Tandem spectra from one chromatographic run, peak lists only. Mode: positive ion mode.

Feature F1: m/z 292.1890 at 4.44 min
MZ:123.0797 | int:100; MZ:123.0870 | int:27; MZ:124.0856 | int:14; MZ:274.2125 | int:10; MZ:135.0879 | int:10; MZ:153.1042 | int:7; MZ:183.1239 | int:6; MZ:211.0818 | int:5; MZ:112.1092 | int:5; MZ:192.1175 | int:5; MZ:105.0746 | int:5; MZ:292.1873 | int:5; MZ:135.0773 | int:5; MZ:134.0980 | int:4; MZ:162.1248 | int:4; MZ:234.1844 | int:4; MZ:162.0916 | int:4; MZ:222.0743 | int:4; MZ:275.2303 | int:4; MZ:130.0683 | int:4; MZ:211.0663 | int:4; MZ:114.0898 | int:4

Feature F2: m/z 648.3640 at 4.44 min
MZ:133.0872 | int:100; MZ:631.3453 | int:70; MZ:99.0478 | int:53; MZ:89.0620 | int:41; MZ:239.1553 | int:41; MZ:155.0724 | int:38; MZ:133.0809 | int:31; MZ:195.1241 | int:25; MZ:133.0972 | int:25; MZ:631.3660 | int:24; MZ:305.1555 | int:24; MZ:425.8748 | int:22; MZ:177.1184 | int:21; MZ:349.1786 | int:16; MZ:631.2844 | int:16; MZ:287.1571 | int:15; MZ:243.1246 | int:15; MZ:601.6349 | int:15; MZ:565.8091 | int:14; MZ:156.0714 | int:13; MZ:572.2396 | int:12; MZ:404.2090 | int:12

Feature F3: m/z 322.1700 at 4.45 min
MZ:126.1271 | int:100; MZ:304.1911 | int:44; MZ:265.1331 | int:29; MZ:225.0813 | int:21; MZ:175.0408 | int:20; MZ:294.2000 | int:19; MZ:164.1054 | int:19; MZ:159.0195 | int:17; MZ:241.1407 | int:16; MZ:178.0959 | int:16; MZ:240.1607 | int:15; MZ:222.1153 | int:15; MZ:253.0604 | int:13; MZ:304.2143 | int:13; MZ:159.0105 | int:12; MZ:263.1489 | int:12; MZ:175.0850 | int:12; MZ:123.1082 | int:11; MZ:196.1227 | int:11; MZ:235.1310 | int:10; MZ:113.0919 | int:9; MZ:156.0835 | int:9

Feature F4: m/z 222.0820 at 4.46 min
MZ:122.0218 | int:100; MZ:122.0294 | int:56; MZ:83.0875 | int:20; MZ:140.0432 | int:15; MZ:181.0695 | int:13; MZ:204.1091 | int:10; MZ:204.0997 | int:10; MZ:106.0804 | int:9; MZ:137.0648 | int:9; MZ:165.0708 | int:8; MZ:188.1039 | int:8; MZ:150.1050 | int:8; MZ:176.1091 | int:7; MZ:95.0482 | int:7; MZ:208.1024 | int:7; MZ:149.1346 | int:6; MZ:121.0712 | int:6; MZ:206.1050 | int:6; MZ:119.0842 | int:5; MZ:193.0962 | int:5; MZ:120.0896 | int:5; MZ:176.0650 | int:5

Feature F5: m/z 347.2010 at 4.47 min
MZ:130.0495 | int:100; MZ:347.2058 | int:93; MZ:212.1286 | int:52; MZ:130.0576 | int:19; MZ:248.1377 | int:12; MZ:212.1426 | int:10; MZ:248.1229 | int:10; MZ:213.1323 | int:6; MZ:85.0271 | int:5; MZ:136.1124 | int:4; MZ:175.1272 | int:3; MZ:329.2344 | int:3; MZ:303.1842 | int:3; MZ:197.1385 | int:3

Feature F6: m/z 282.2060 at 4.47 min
MZ:264.2354 | int:100; MZ:125.1010 | int:23; MZ:206.1933 | int:18; MZ:166.1591 | int:16; MZ:265.2382 | int:16; MZ:224.2049 | int:9; MZ:124.1126 | int:7; MZ:182.1590 | int:7; MZ:164.1507 | int:6; MZ:107.0544 | int:6; MZ:147.1168 | int:6; MZ:115.1166 | int:6; MZ:224.1199 | int:5; MZ:224.1951 | int:5; MZ:141.1527 | int:5; MZ:123.0813 | int:5; MZ:122.0945 | int:5; MZ:182.0756 | int:4; MZ:121.1016 | int:4; MZ:107.0835 | int:4; MZ:107.0892 | int:4; MZ:180.1843 | int:4

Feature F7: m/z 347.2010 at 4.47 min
MZ:347.2057 | int:100; MZ:130.0503 | int:87; MZ:248.1311 | int:13; MZ:212.1272 | int:11; MZ:164.0720 | int:5; MZ:329.1940 | int:5; MZ:212.1415 | int:4; MZ:137.1215 | int:4; MZ:249.1434 | int:4; MZ:229.1109 | int:4; MZ:131.0535 | int:4; MZ:85.0633 | int:4; MZ:213.1323 | int:3; MZ:252.9909 | int:3; MZ:149.0733 | int:3; MZ:288.2403 | int:3; MZ:250.1166 | int:3; MZ:114.0963 | int:3; MZ:205.1820 | int:3; MZ:259.0950 | int:3; MZ:102.0534 | int:3; MZ:142.0831 | int:3

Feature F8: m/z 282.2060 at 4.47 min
MZ:264.2313 | int:100; MZ:264.2431 | int:28; MZ:224.2029 | int:24; MZ:265.2389 | int:21; MZ:124.1114 | int:17; MZ:182.1550 | int:9; MZ:124.1204 | int:8; MZ:144.0962 | int:7; MZ:222.1130 | int:5; MZ:201.0882 | int:5; MZ:125.0936 | int:5; MZ:98.0960 | int:5; MZ:145.0929 | int:4; MZ:223.1404 | int:4; MZ:111.1067 | int:4; MZ:166.1614 | int:4; MZ:105.0681 | int:4; MZ:282.2057 | int:4; MZ:148.1171 | int:4; MZ:164.1439 | int:4; MZ:85.0629 | int:3; MZ:122.0982 | int:3

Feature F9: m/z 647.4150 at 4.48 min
MZ:433.6602 | int:100; MZ:353.0550 | int:84; MZ:576.8503 | int:76; MZ:600.9753 | int:74; MZ:230.1273 | int:63; MZ:563.1786 | int:62; MZ:318.1353 | int:61; MZ:89.0581 | int:60; MZ:413.0786 | int:59; MZ:438.1343 | int:59; MZ:619.2608 | int:57; MZ:166.0972 | int:55; MZ:281.0987 | int:55; MZ:419.7615 | int:54; MZ:276.0909 | int:50; MZ:286.0747 | int:50; MZ:398.2246 | int:50; MZ:588.1614 | int:50; MZ:612.3380 | int:50; MZ:164.0712 | int:48; MZ:538.2467 | int:48; MZ:313.1639 | int:46

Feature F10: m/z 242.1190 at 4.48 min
MZ:121.0861 | int:100; MZ:227.1354 | int:88; MZ:198.0947 | int:88; MZ:145.0675 | int:83; MZ:172.1027 | int:67; MZ:172.0811 | int:55; MZ:117.0625 | int:54; MZ:185.0853 | int:48; MZ:115.0570 | int:47; MZ:158.0977 | int:47; MZ:226.1254 | int:47; MZ:122.0990 | int:45; MZ:198.0710 | int:42; MZ:213.1198 | int:38; MZ:77.0401 | int:37; MZ:172.0906 | int:37; MZ:95.0832 | int:36; MZ:201.0478 | int:34; MZ:120.0792 | int:33; MZ:199.0665 | int:32; MZ:145.1074 | int:31; MZ:195.0846 | int:31

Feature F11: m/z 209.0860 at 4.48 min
MZ:119.0868 | int:100; MZ:107.0886 | int:85; MZ:121.0759 | int:79; MZ:79.0542 | int:76; MZ:91.0515 | int:64; MZ:194.0929 | int:63; MZ:128.0197 | int:60; MZ:105.0707 | int:54; MZ:91.0581 | int:51; MZ:121.0989 | int:40; MZ:122.0680 | int:39; MZ:153.0260 | int:38; MZ:131.0882 | int:36; MZ:152.0440 | int:34; MZ:151.0487 | int:32; MZ:84.9660 | int:31; MZ:163.1163 | int:30; MZ:117.0714 | int:29; MZ:136.0843 | int:29; MZ:176.9977 | int:29; MZ:184.0476 | int:28; MZ:115.0524 | int:28

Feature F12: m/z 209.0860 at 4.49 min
MZ:107.0861 | int:100; MZ:93.0713 | int:98; MZ:136.0900 | int:94; MZ:163.1115 | int:72; MZ:84.9584 | int:71; MZ:147.0263 | int:63; MZ:91.0547 | int:54; MZ:153.0617 | int:54; MZ:194.1092 | int:54; MZ:191.0844 | int:53; MZ:84.9661 | int:50; MZ:91.0592 | int:50; MZ:115.0282 | int:46; MZ:149.1010 | int:44; MZ:105.0736 | int:43; MZ:117.0622 | int:41; MZ:141.0728 | int:41; MZ:77.0369 | int:39; MZ:123.0837 | int:37; MZ:124.0785 | int:37; MZ:169.0743 | int:37; MZ:179.0856 | int:37

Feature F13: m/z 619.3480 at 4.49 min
MZ:511.1477 | int:100; MZ:349.0956 | int:95; MZ:382.0901 | int:88; MZ:351.1937 | int:68; MZ:261.0463 | int:66; MZ:293.1024 | int:64; MZ:482.5910 | int:63; MZ:513.2966 | int:63; MZ:544.2402 | int:63; MZ:494.3586 | int:62; MZ:142.0556 | int:59; MZ:351.1803 | int:58; MZ:120.0866 | int:57; MZ:373.6866 | int:56; MZ:602.2949 | int:50; MZ:236.1531 | int:49; MZ:229.1548 | int:46; MZ:467.2352 | int:46; MZ:465.1369 | int:45; MZ:136.0751 | int:44; MZ:504.3601 | int:43; MZ:423.2180 | int:42

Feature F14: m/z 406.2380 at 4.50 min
MZ:247.1807 | int:100; MZ:122.0627 | int:17; MZ:140.0718 | int:11; MZ:162.0896 | int:9; MZ:247.1597 | int:6; MZ:235.1468 | int:6; MZ:277.0972 | int:6; MZ:248.1896 | int:5; MZ:293.1943 | int:5; MZ:191.0755 | int:5; MZ:94.0688 | int:5; MZ:329.1335 | int:5; MZ:202.1094 | int:4; MZ:197.1288 | int:4; MZ:335.1403 | int:4; MZ:343.3088 | int:4; MZ:274.1078 | int:4; MZ:275.0733 | int:4; MZ:372.1643 | int:4; MZ:130.0734 | int:3; MZ:362.1511 | int:3; MZ:70.0698 | int:3

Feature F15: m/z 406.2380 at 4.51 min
MZ:247.1813 | int:100; MZ:248.1848 | int:18; MZ:162.0904 | int:10; MZ:293.1828 | int:8; MZ:362.1768 | int:6; MZ:327.2262 | int:5; MZ:122.0613 | int:5; MZ:391.1346 | int:4; MZ:290.1175 | int:4; MZ:280.1057 | int:3

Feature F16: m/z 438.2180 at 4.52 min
MZ:438.2223 | int:100; MZ:380.1968 | int:40; MZ:192.0763 | int:38; MZ:422.3385 | int:38; MZ:408.2750 | int:37; MZ:243.1532 | int:34; MZ:285.1810 | int:33; MZ:258.1248 | int:32; MZ:290.1163 | int:32; MZ:133.0379 | int:30; MZ:184.1322 | int:29; MZ:367.8577 | int:28; MZ:153.0940 | int:28; MZ:126.1300 | int:26; MZ:180.0968 | int:26; MZ:378.1687 | int:26; MZ:126.1234 | int:25; MZ:126.1378 | int:25; MZ:161.1037 | int:24; MZ:333.2648 | int:23; MZ:394.1591 | int:22; MZ:228.1529 | int:22

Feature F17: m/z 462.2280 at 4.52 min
MZ:389.8127 | int:100; MZ:334.2139 | int:70; MZ:333.7736 | int:64; MZ:127.0768 | int:58; MZ:327.1723 | int:50; MZ:297.0977 | int:47; MZ:297.6895 | int:45; MZ:177.0490 | int:44; MZ:268.0826 | int:43; MZ:203.0837 | int:41; MZ:86.1025 | int:39; MZ:269.1235 | int:39; MZ:390.3200 | int:38; MZ:167.0901 | int:36; MZ:418.7138 | int:35; MZ:276.7219 | int:33; MZ:444.2805 | int:33; MZ:320.2097 | int:31; MZ:353.1278 | int:31; MZ:400.2111 | int:31; MZ:114.0574 | int:31; MZ:427.0796 | int:31

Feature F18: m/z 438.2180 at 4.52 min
MZ:191.0722 | int:100; MZ:438.2231 | int:78; MZ:180.1010 | int:76; MZ:337.1960 | int:51; MZ:356.1331 | int:46; MZ:191.0824 | int:40; MZ:379.1401 | int:39; MZ:161.1006 | int:36; MZ:264.1058 | int:34; MZ:97.0284 | int:34; MZ:275.1446 | int:34; MZ:421.2763 | int:33; MZ:140.1148 | int:31; MZ:325.2242 | int:31; MZ:376.1689 | int:31; MZ:419.2014 | int:31; MZ:146.1075 | int:29; MZ:187.1070 | int:29; MZ:126.1266 | int:28; MZ:207.0755 | int:28; MZ:126.1364 | int:28; MZ:260.0800 | int:28

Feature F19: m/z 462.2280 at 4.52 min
MZ:444.2229 | int:100; MZ:114.0895 | int:89; MZ:227.1760 | int:78; MZ:220.1858 | int:77; MZ:229.1126 | int:74; MZ:84.0877 | int:64; MZ:305.1069 | int:63; MZ:318.1804 | int:63; MZ:405.2190 | int:59; MZ:334.2188 | int:58; MZ:127.0348 | int:57; MZ:402.1409 | int:56; MZ:405.1981 | int:56; MZ:319.0607 | int:54; MZ:406.1325 | int:54; MZ:446.2508 | int:51; MZ:223.1415 | int:50; MZ:444.2486 | int:49; MZ:212.1681 | int:48; MZ:228.1682 | int:48; MZ:275.0612 | int:45; MZ:409.1869 | int:44

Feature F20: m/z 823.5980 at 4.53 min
MZ:823.6015 | int:100; MZ:763.3168 | int:4; MZ:679.5223 | int:3; MZ:749.3691 | int:3; MZ:764.2729 | int:3; MZ:789.3830 | int:2; MZ:790.5840 | int:2; MZ:588.6138 | int:2; MZ:307.1661 | int:2; MZ:295.1608 | int:2; MZ:766.2467 | int:2; MZ:700.3650 | int:2; MZ:614.2318 | int:2; MZ:326.0794 | int:1; MZ:594.7081 | int:1; MZ:160.0765 | int:1; MZ:205.0891 | int:1; MZ:575.1708 | int:1; MZ:557.2573 | int:1; MZ:745.7747 | int:1; MZ:323.2335 | int:1; MZ:775.7405 | int:1

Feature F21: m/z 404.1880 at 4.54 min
MZ:174.0999 | int:100; MZ:181.0526 | int:72; MZ:162.1014 | int:24; MZ:111.0840 | int:20; MZ:95.0593 | int:14; MZ:174.1114 | int:13; MZ:270.1215 | int:11; MZ:314.9908 | int:11; MZ:137.0964 | int:11; MZ:135.1199 | int:10; MZ:100.0793 | int:10; MZ:248.1731 | int:10; MZ:172.0496 | int:10; MZ:287.1312 | int:10; MZ:207.1945 | int:9; MZ:135.1277 | int:8; MZ:342.9924 | int:8; MZ:84.0835 | int:8; MZ:193.0583 | int:8; MZ:200.1096 | int:8; MZ:244.1098 | int:8; MZ:359.1010 | int:8

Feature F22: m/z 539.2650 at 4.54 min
MZ:378.1521 | int:100; MZ:215.1430 | int:69; MZ:361.1536 | int:59; MZ:522.1926 | int:52; MZ:363.1627 | int:51; MZ:138.0597 | int:46; MZ:211.1503 | int:45; MZ:274.1089 | int:45; MZ:372.1553 | int:40; MZ:258.1378 | int:40; MZ:346.1109 | int:39; MZ:181.0467 | int:38; MZ:198.1583 | int:38; MZ:146.0644 | int:37; MZ:356.1089 | int:36; MZ:305.1226 | int:35; MZ:349.1306 | int:35; MZ:151.0761 | int:35; MZ:273.1051 | int:34; MZ:246.1046 | int:31; MZ:281.0938 | int:31; MZ:151.0666 | int:31

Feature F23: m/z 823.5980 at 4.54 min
MZ:823.6041 | int:100; MZ:765.2642 | int:4; MZ:682.8605 | int:4; MZ:783.8394 | int:4; MZ:821.0435 | int:3; MZ:397.2622 | int:3; MZ:503.2943 | int:3; MZ:305.1306 | int:2; MZ:396.1721 | int:2; MZ:806.5829 | int:2; MZ:548.3077 | int:2; MZ:679.2227 | int:2; MZ:759.3640 | int:2; MZ:453.3456 | int:2; MZ:528.2604 | int:2; MZ:693.6261 | int:2; MZ:785.2667 | int:2; MZ:467.3133 | int:2; MZ:619.1728 | int:2; MZ:696.5555 | int:2; MZ:517.1097 | int:2; MZ:629.1882 | int:2

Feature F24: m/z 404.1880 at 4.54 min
MZ:174.1023 | int:100; MZ:181.0491 | int:55; MZ:162.1033 | int:33; MZ:123.0809 | int:27; MZ:386.2542 | int:16; MZ:341.9889 | int:15; MZ:210.1492 | int:14; MZ:306.1892 | int:13; MZ:177.0277 | int:13; MZ:207.0732 | int:12; MZ:342.9786 | int:12; MZ:386.2205 | int:12; MZ:193.1333 | int:12; MZ:193.0641 | int:11; MZ:151.1167 | int:11; MZ:387.1228 | int:10; MZ:235.1493 | int:10; MZ:315.0002 | int:10; MZ:387.2014 | int:10; MZ:136.0666 | int:10; MZ:245.1335 | int:10; MZ:360.2212 | int:10

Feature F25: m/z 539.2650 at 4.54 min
MZ:539.2668 | int:100; MZ:476.1597 | int:42; MZ:149.0418 | int:33; MZ:136.0410 | int:27; MZ:303.1187 | int:27; MZ:476.2121 | int:24; MZ:377.1453 | int:23; MZ:230.1870 | int:22; MZ:393.1657 | int:21; MZ:367.1132 | int:20; MZ:171.0929 | int:19; MZ:305.1252 | int:19; MZ:322.1661 | int:19; MZ:151.0768 | int:18; MZ:157.0130 | int:17; MZ:359.0755 | int:17; MZ:503.8455 | int:17; MZ:521.1810 | int:17; MZ:522.1898 | int:17; MZ:284.1668 | int:17; MZ:323.0973 | int:17; MZ:464.1002 | int:17

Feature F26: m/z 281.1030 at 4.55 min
MZ:263.1174 | int:100; MZ:264.1951 | int:14; MZ:168.0920 | int:13; MZ:248.0985 | int:10; MZ:130.0781 | int:10; MZ:262.1295 | int:10; MZ:107.0859 | int:8; MZ:264.1293 | int:8; MZ:241.0885 | int:7; MZ:112.1145 | int:7; MZ:193.0865 | int:7; MZ:223.1246 | int:6; MZ:220.0953 | int:6; MZ:220.1041 | int:6; MZ:121.0957 | int:6; MZ:194.1042 | int:6; MZ:162.0340 | int:6; MZ:264.1161 | int:6; MZ:223.1159 | int:6; MZ:265.1095 | int:6; MZ:122.0983 | int:6; MZ:246.1994 | int:6

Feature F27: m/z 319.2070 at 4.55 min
MZ:137.0714 | int:100; MZ:219.1506 | int:71; MZ:220.1492 | int:17; MZ:109.0760 | int:14; MZ:105.0734 | int:6; MZ:138.0740 | int:5; MZ:237.1593 | int:5; MZ:201.1306 | int:5; MZ:193.0183 | int:5; MZ:110.0849 | int:4; MZ:139.0509 | int:4; MZ:221.1213 | int:4; MZ:205.0923 | int:4; MZ:246.1911 | int:3; MZ:196.1210 | int:3

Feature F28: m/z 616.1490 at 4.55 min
MZ:585.1529 | int:100; MZ:494.1949 | int:95; MZ:229.1249 | int:87; MZ:336.0933 | int:76; MZ:427.1105 | int:76; MZ:397.1099 | int:70; MZ:147.1060 | int:67; MZ:289.0755 | int:67; MZ:326.1782 | int:64; MZ:350.0707 | int:64; MZ:442.1248 | int:64; MZ:598.2296 | int:58; MZ:599.1590 | int:58; MZ:599.3836 | int:58; MZ:159.1180 | int:54; MZ:287.1406 | int:51; MZ:420.8261 | int:51; MZ:573.3782 | int:51; MZ:573.2771 | int:50; MZ:413.6944 | int:49; MZ:324.1943 | int:47; MZ:527.6561 | int:47

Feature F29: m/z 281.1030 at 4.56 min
MZ:263.1187 | int:100; MZ:223.0976 | int:34; MZ:195.0957 | int:22; MZ:262.1122 | int:21; MZ:121.0979 | int:17; MZ:239.1210 | int:14; MZ:181.0825 | int:14; MZ:265.0998 | int:14; MZ:112.1127 | int:13; MZ:207.0977 | int:13; MZ:208.1026 | int:13; MZ:264.1131 | int:13; MZ:179.1305 | int:12; MZ:180.0764 | int:11; MZ:123.0880 | int:11; MZ:130.0559 | int:10; MZ:264.1507 | int:10; MZ:123.0477 | int:9; MZ:159.0858 | int:9; MZ:249.1126 | int:9; MZ:125.0038 | int:9; MZ:161.0540 | int:9

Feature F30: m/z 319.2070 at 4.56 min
MZ:137.0720 | int:100; MZ:219.1509 | int:80; MZ:109.0764 | int:20; MZ:220.1529 | int:10; MZ:237.1607 | int:8; MZ:109.0840 | int:7; MZ:138.0717 | int:5; MZ:114.0932 | int:4; MZ:209.1644 | int:4; MZ:319.2108 | int:4; MZ:221.1216 | int:4; MZ:229.0548 | int:3; MZ:221.1308 | int:3; MZ:134.0800 | int:3

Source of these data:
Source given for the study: cover crops
Study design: Root exudates of about 19 cover crop species were profiled by untapped LC-MS/MS in data-dependent acquisition mode. Each species has about three replicates, alongside pooled QC and blank samples. The design supports comparing exudate profiles between species.
Preparation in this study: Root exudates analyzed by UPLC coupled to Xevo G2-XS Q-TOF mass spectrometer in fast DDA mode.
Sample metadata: material: root exudate
Dataset: CoverCrop RootExudates LCMS/MS DDA
Tags: cover crops
